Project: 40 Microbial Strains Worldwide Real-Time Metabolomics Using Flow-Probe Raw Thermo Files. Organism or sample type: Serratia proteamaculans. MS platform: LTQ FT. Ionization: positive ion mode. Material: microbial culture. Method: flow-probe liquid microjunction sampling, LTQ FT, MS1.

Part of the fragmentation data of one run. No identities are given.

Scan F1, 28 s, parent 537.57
strong (>30%): 280.07 519.28
medium (5-30%): 281.10 450.31 520.27
weak (<5%): 262.05

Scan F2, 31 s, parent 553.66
strong (>30%): 535.19
medium (5-30%): 425.20 515.31 533.23 534.21 536.27 541.34 543.42
weak (<5%): 296.17 503.36 537.18 538.41 538.96 542.54 544.21

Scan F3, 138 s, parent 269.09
strong (>30%): 252.90
medium (5-30%): 250.93 251.96 253.88 254.85 255.85
weak (<5%): 249.94

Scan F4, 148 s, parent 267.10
strong (>30%): 250.90
medium (5-30%): 248.92 249.96 251.91 252.88 253.88 266.88

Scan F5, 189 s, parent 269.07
strong (>30%): 252.93
medium (5-30%): 251.98 253.90 254.85 255.85
weak (<5%): 250.04 250.98

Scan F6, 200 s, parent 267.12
strong (>30%): 250.89
medium (5-30%): 248.94 249.95 251.91 252.89 253.86 266.89
weak (<5%): 254.91

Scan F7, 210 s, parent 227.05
strong (>30%): 208.94 209.95 210.87
medium (5-30%): 168.95 208.06 211.96 212.94
weak (<5%): 129.01 167.02 168.02 180.06 181.06 182.05 183.04 198.12 199.03

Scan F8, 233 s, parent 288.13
strong (>30%): 270.88 271.92
medium (5-30%): 269.94 272.98
weak (<5%): 269.01

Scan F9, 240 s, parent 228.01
strong (>30%): 208.86 209.85 210.87 211.90
medium (5-30%): 212.98 213.96

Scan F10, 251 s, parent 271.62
strong (>30%): 254.88
medium (5-30%): 255.89 256.90
weak (<5%): 257.92

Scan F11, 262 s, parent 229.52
strong (>30%): 210.87 212.95
medium (5-30%): 211.98
weak (<5%): 214.01 214.96

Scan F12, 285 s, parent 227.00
strong (>30%): 208.88 209.89 210.85
medium (5-30%): 211.85 212.85
weak (<5%): 207.99 226.90
